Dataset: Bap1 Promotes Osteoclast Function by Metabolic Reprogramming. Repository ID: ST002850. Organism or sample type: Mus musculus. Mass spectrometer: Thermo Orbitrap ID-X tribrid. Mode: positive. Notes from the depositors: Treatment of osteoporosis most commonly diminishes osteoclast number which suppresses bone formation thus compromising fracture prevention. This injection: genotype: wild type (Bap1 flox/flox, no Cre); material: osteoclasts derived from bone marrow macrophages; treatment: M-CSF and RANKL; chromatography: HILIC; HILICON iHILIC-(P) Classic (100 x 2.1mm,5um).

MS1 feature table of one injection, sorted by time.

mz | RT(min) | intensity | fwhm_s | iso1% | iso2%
87.092 | 0.17 | 1.1e5 | 6 | - | -
137.082 | 0.17 | 8.2e4 | 6 | - | -
109.076 | 0.17 | 4.5e4 | 10 | - | -
140.082 | 0.17 | 4.0e4 | 6 | - | -
145.134 | 0.17 | 2.8e4 | 38 | - | -
84.081 | 0.17 | 2.4e4 | 8 | - | -
96.056 | 0.17 | 2.1e4 | 6 | - | -
136.076 | 0.17 | 1.8e4 | 8 | - | -
161.082 | 0.17 | 1.7e4 | 8 | - | -
171.112 | 0.17 | 1.5e4 | 6 | - | -
113.107 | 0.17 | 1.3e4 | 29 | - | -
117.066 | 0.17 | 1.2e4 | 8 | - | -
135.080 | 0.17 | 1.2e4 | 19 | - | -
141.102 | 0.17 | 1.2e4 | 13 | - | -
145.097 | 0.17 | 6.8e3 | 34 | - | -
140.107 | 0.17 | 5.7e3 | 15 | - | -
101.107 | 0.20 | 5.7e4 | 13 | - | -
121.966 | 0.20 | 5.4e4 | 8 | - | -
83.060 | 0.20 | 5.1e4 | 34 | - | -
131.118 | 0.20 | 4.1e4 | 40 | - | -
95.060 | 0.20 | 3.8e4 | 42 | - | -
173.479 | 0.20 | 3.6e4 | 8 | - | -
125.082 | 0.20 | 3.2e4 | 10 | - | -
118.086 | 0.20 | 3.2e4 | 42 | - | -
86.060 | 0.20 | 3.1e4 | 10 | - | -
110.071 | 0.20 | 3.1e4 | 40 | - | -
139.087 | 0.20 | 3.0e4 | 15 | - | -
112.087 | 0.20 | 2.9e4 | 21 | - | -
128.107 | 0.20 | 2.9e4 | 10 | - | -
172.133 | 0.20 | 2.8e4 | 12 | - | -
239.139 | 0.20 | 2.4e4 | 40 | - | -
129.102 | 0.20 | 2.4e4 | 40 | - | -
111.055 | 0.20 | 2.2e4 | 40 | - | -
123.964 | 0.20 | 2.2e4 | 11 | - | -
114.091 | 0.20 | 2.1e4 | 25 | - | -
152.082 | 0.20 | 2.0e4 | 40 | - | -
154.123 | 0.20 | 2.0e4 | 29 | - | -
128.071 | 0.20 | 1.8e4 | 38 | - | -
149.082 | 0.20 | 1.7e4 | 31 | - | -
428.275 | 0.20 | 1.7e4 | 10 | - | -
120.081 | 0.20 | 1.6e4 | 27 | - | -
126.091 | 0.20 | 1.5e4 | 19 | - | -
138.066 | 0.20 | 1.4e4 | 38 | - | -
127.087 | 0.20 | 1.4e4 | 40 | - | -
96.044 | 0.20 | 1.3e4 | 38 | - | -
110.060 | 0.20 | 1.3e4 | 40 | - | -
120.056 | 0.20 | 1.2e4 | 38 | - | -
165.139 | 0.20 | 1.2e4 | 12 | - | -
157.134 | 0.20 | 1.2e4 | 13 | - | -
128.082 | 0.20 | 1.2e4 | 40 | - | -
212.128 | 0.20 | 1.2e4 | 9 | - | -
211.133 | 0.20 | 1.2e4 | 36 | - | -
163.098 | 0.20 | 1.1e4 | 10 | - | -
141.066 | 0.20 | 1.1e4 | 38 | - | -
125.096 | 0.20 | 1.0e4 | 36 | - | -
136.087 | 0.20 | 1.0e4 | 38 | - | -
155.082 | 0.20 | 1.0e4 | 13 | - | -
136.112 | 0.20 | 9.9e3 | 38 | - | -
151.061 | 0.20 | 9.7e3 | 42 | - | -
154.098 | 0.20 | 9.7e3 | 17 | - | -
460.269 | 0.20 | 9.6e3 | 13 | - | -
98.060 | 0.20 | 9.5e3 | 38 | - | -
156.077 | 0.20 | 9.5e3 | 38 | - | -
142.123 | 0.20 | 9.4e3 | 12 | - | -
153.066 | 0.20 | 9.2e3 | 19 | - | -
97.040 | 0.20 | 9.2e3 | 9 | - | -
229.144 | 0.20 | 8.9e3 | 9 | - | -
99.092 | 0.20 | 8.8e3 | 19 | - | -
156.102 | 0.20 | 8.7e3 | 12 | - | -
161.071 | 0.20 | 7.6e3 | 13 | - | -
142.086 | 0.20 | 7.5e3 | 36 | - | -
154.086 | 0.20 | 6.9e3 | 38 | - | -
269.211 | 0.20 | 6.8e3 | 31 | - | -
138.055 | 0.20 | 6.5e3 | 36 | - | -
158.081 | 0.20 | 6.3e3 | 23 | - | -
182.118 | 0.20 | 5.5e3 | 34 | - | -
168.113 | 0.20 | 5.4e3 | 19 | - | -
209.129 | 0.20 | 4.9e3 | 10 | - | -
211.144 | 0.20 | 4.5e3 | 10 | - | -
138.091 | 0.23 | 1.6e5 | 40 | - | -
233.915 | 0.23 | 1.3e5 | 17 | - | -
235.913 | 0.23 | 1.2e5 | 15 | - | -
123.080 | 0.23 | 1.1e5 | 11 | - | -
97.076 | 0.23 | 6.3e4 | 27 | - | -
100.076 | 0.23 | 4.9e4 | 40 | - | -
166.097 | 0.23 | 4.7e4 | 40 | - | -
151.087 | 0.23 | 2.4e4 | 38 | - | -
73.076 | 0.23 | 2.2e4 | 13 | - | -
171.149 | 0.23 | 2.0e4 | 15 | - | -
196.133 | 0.23 | 1.8e4 | 38 | - | -
158.154 | 0.23 | 1.7e4 | 36 | - | -
123.092 | 0.23 | 1.6e4 | 40 | - | -
183.102 | 0.23 | 1.5e4 | 11 | - | -
120.066 | 0.23 | 1.5e4 | 41 | - | -
203.086 | 0.23 | 1.4e4 | 15 | - | -
174.077 | 0.23 | 1.3e4 | 38 | - | -
126.077 | 0.23 | 1.3e4 | 12 | - | -
112.076 | 0.23 | 1.1e4 | 38 | - | -
109.101 | 0.23 | 1.0e4 | 38 | - | -
153.102 | 0.23 | 1.0e4 | 23 | - | -
